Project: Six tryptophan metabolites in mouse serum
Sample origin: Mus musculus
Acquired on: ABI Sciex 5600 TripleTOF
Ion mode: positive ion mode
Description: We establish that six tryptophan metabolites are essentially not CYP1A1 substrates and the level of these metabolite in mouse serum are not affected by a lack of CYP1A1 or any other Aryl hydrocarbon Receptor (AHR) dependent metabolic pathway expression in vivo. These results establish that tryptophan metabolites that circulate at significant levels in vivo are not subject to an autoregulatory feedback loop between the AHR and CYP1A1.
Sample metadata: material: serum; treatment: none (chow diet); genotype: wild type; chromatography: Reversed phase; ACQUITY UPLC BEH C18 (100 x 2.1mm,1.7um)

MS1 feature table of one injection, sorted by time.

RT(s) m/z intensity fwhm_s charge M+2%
974 706.4831 5.3e2 23 - -
974 339.2904 4.9e2 26 - -
974 138.9785 4.9e2 31 - -
974 226.1787 4.4e2 54 - -
974 108.0802 3.8e2 13 - -
976 409.1627 4.7e2 13 - -
982 333.1519 1.9e3 10 - -
982 338.1491 1.6e3 10 - -
982 719.5677 6.7e2 41 - -
984 309.1299 2.5e3 192 - -
984 775.6039 2.3e3 16 - -
984 773.5862 2.1e3 21 1 -
984 488.3093 2.0e3 10 - -
984 661.4577 2.0e3 13 - -
984 927.7200 1.8e3 23 1 -
984 944.7241 1.7e3 13 - -
984 967.7169 1.6e3 21 - -
984 969.7316 1.5e3 10 - -
984 521.3424 1.5e3 49 - -
984 441.2080 1.4e3 34 - -
984 369.3521 1.3e3 13 - -
984 578.5203 1.2e3 28 - -
984 673.4967 1.2e3 23 - -
984 371.1024 1.1e3 31 - -
984 568.2603 1.1e3 16 - -
984 124.0859 1.0e3 101 - -
984 444.3379 8.9e2 8 - -
984 769.5902 8.5e2 26 - -
984 947.7441 7.1e2 31 - -
984 522.2819 6.6e2 41 - -
984 493.3854 6.4e2 26 - -
984 561.4062 5.0e2 18 - -
987 814.6220 1.6e3 13 - -
987 441.2981 1.3e3 28 - -
987 650.5026 1.1e3 13 - -
987 796.6104 1.1e3 31 - -
987 465.3572 9.3e2 13 - -
987 398.2219 9.0e2 8 - -
987 873.6745 8.4e2 47 - -
987 657.5037 8.4e2 60 - -
987 744.5812 8.4e2 18 - -
987 831.6244 8.2e2 16 - -
987 939.6901 7.5e2 18 - -
987 716.5451 6.6e2 44 - -
987 372.1014 6.3e2 23 - -
987 794.6391 5.7e2 18 - -
987 777.5752 5.7e2 23 - -
987 712.6053 5.4e2 18 - -
987 97.9991 5.1e2 18 - -
987 115.9626 4.6e2 36 - -
987 150.1268 3.8e2 16 - -
989 532.3714 2.6e3 8 1 -
989 490.3262 2.3e3 8 - -
989 419.3131 9.6e2 36 - -
989 469.1857 5.7e2 16 - -
992 508.4097 1.3e3 8 - -
992 929.7332 5.4e2 16 - -
995 228.1953 7.8e2 73 - -
997 815.5600 6.1e2 28 - -
997 703.5421 4.1e2 16 - -
1000 413.1997 2.6e3 10 - -
1000 281.2466 2.2e3 10 - -
1000 206.1050 2.1e3 10 - -
1000 197.1183 1.7e3 10 - -
1000 608.3897 1.3e3 16 - -
1000 439.2351 1.3e3 10 - -
1000 843.6267 1.2e3 18 - -
1000 928.7219 1.1e3 13 - -
1000 840.6385 1.1e3 47 - -
1000 207.1026 9.1e2 10 - -
1000 509.3848 8.0e2 36 - -
1000 439.3387 7.3e2 18 - -
1000 899.6916 7.2e2 52 - -
1000 797.5968 7.0e2 21 - -
1000 801.5781 6.7e2 34 - -
1000 708.4664 6.6e2 39 - -
1000 579.5304 6.2e2 21 - -
1000 689.4916 6.2e2 26 - -
1000 923.6875 5.7e2 41 - -
1000 643.4508 5.6e2 34 - -
1000 691.4696 5.2e2 31 - -
1000 825.6093 5.0e2 16 - -
1000 297.1683 5.0e2 16 - -
1000 633.4269 4.6e2 34 - -
1000 583.3190 4.5e2 23 - -
1000 609.4617 3.4e2 26 - -
1002 813.6142 1.9e3 16 - -
1002 759.5710 1.7e3 13 - -
1002 788.6034 1.6e3 16 - -
1002 685.4319 1.4e3 23 - -
1002 492.3428 1.4e3 8 - -
1002 756.5807 1.1e3 52 - -
1002 757.5865 1.1e3 34 - -
1002 619.4368 1.0e3 16 - -
1002 339.2846 9.9e2 13 - -
1002 633.1501 9.2e2 13 - -
1002 481.2997 8.8e2 31 - -
1002 690.4543 8.3e2 13 - -
1002 500.3337 8.2e2 26 - -
1002 805.6127 8.1e2 16 - -
1002 869.6420 7.8e2 34 - -
1002 658.5079 7.1e2 21 - -
1002 619.5255 6.4e2 26 - -
1002 552.5041 6.0e2 18 - -
1002 457.3484 6.0e2 41 - -
1002 313.2714 5.8e2 28 - -
1002 320.1623 5.2e2 16 - -
1002 485.2328 5.1e2 23 - -
1002 678.4682 5.1e2 23 - -
1002 871.6600 5.0e2 18 - -
1002 599.4984 4.6e2 34 - -
1002 815.5952 4.4e2 13 - -
1002 781.5090 3.4e2 23 - -
1005 575.4107 1.2e3 28 - -
1005 808.5647 9.5e2 21 1 -
1005 639.4095 8.5e2 10 - -
1005 730.5624 8.0e2 13 - -
1005 572.2942 6.7e2 34 - -
1005 644.5276 6.2e2 44 - -
1005 818.6172 4.7e2 26 - -
1005 507.3671 4.2e2 31 - -
1005 569.3787 4.2e2 18 - -
1008 531.3851 1.5e3 28 - -
1008 328.1569 1.4e3 10 - -
1008 327.2309 1.4e3 8 - -
1008 663.4618 1.1e3 23 - -
1008 494.3574 7.8e2 10 - -
1008 311.2546 6.0e2 18 - -
1010 536.4055 2.1e3 8 1 -
1010 765.4726 1.2e3 13 - -
1010 526.4297 1.0e3 26 - -
1010 326.3041 9.8e2 10 - -
1010 614.4810 4.2e2 10 - -
1013 482.4041 1.9e3 21 - -
1013 743.4890 1.3e3 13 - -
1013 394.3518 1.3e3 21 - -
1013 439.3788 5.9e2 18 - -
1013 85.9403 3.6e2 93 - -
1013 145.9531 2.0e2 18 - -
1015 680.4834 2.1e3 10 1 -
1015 341.3040 1.4e3 28 - -
1015 385.3457 1.0e3 16 - -
1015 532.3868 4.8e2 18 - -
1015 99.9682 2.4e2 16 - -
1018 359.3146 1.5e3 21 1 -
1018 518.3186 4.5e2 21 - -
1018 510.4349 4.0e2 18 - -
1018 100.9558 3.4e2 93 - -
1021 297.6562 2.1e3 10 - -
1021 319.1599 1.8e3 83 - -
1021 421.3504 1.6e3 16 - -
1021 377.3243 1.1e3 31 - -
1021 422.3819 1.1e3 18 - -
1021 489.3619 8.3e2 13 - -
1021 465.3752 7.9e2 16 - -
1021 466.4072 6.7e2 16 - -
1021 741.9531 6.0e2 8 2 -
1021 483.4036 5.0e2 16 - -
1021 395.3517 4.8e2 13 - -
1021 768.6661 4.7e2 21 - -
1021 946.7324 4.3e2 18 - -
1021 413.3233 3.2e2 18 - -
1023 219.1735 2.5e3 10 - -
1023 438.3771 2.2e3 21 - -
1023 676.4523 1.7e3 13 - -
1023 717.4822 1.2e3 26 - -
1023 814.6218 1.1e3 28 - -
1023 774.5867 9.6e2 10 - -
1023 491.3701 9.4e2 13 - -
1023 628.5346 8.6e2 21 - -
1023 399.2531 8.3e2 10 - -
1023 769.5942 8.0e2 26 - -
1023 771.6031 7.0e2 31 - -
1023 794.6455 6.9e2 8 - -
1023 84.9939 6.7e2 192 - -
1023 633.4999 5.9e2 41 - -
1023 378.3297 4.9e2 18 - -
1023 723.6085 4.9e2 23 - -
1023 385.2930 3.9e2 18 - -
1023 184.9839 3.8e2 21 - -
1023 128.9596 3.1e2 26 - -
1023 118.0851 2.5e2 16 - -
1028 901.7071 7.1e2 31 - -
1028 716.5458 5.8e2 23 - -
1031 799.6008 2.4e3 18 - -
1031 389.1617 2.3e3 13 - -
1031 351.2259 2.2e3 16 - -
1031 485.0912 2.0e3 10 - -
1031 334.5158 2.0e3 10 - -
1031 928.7242 1.8e3 16 1 -
1031 901.6997 1.6e3 16 - -
1031 338.3402 1.5e3 26 - -
1031 335.1239 1.5e3 31 - -
1031 773.5857 1.4e3 31 - -
1031 661.4617 1.3e3 23 1 -
1031 643.5212 1.2e3 23 - -
1031 374.3028 1.2e3 8 - -
1031 815.5910 1.0e3 18 - -
1031 647.4855 1.0e3 23 - -
1031 395.3150 1.0e3 10 - -
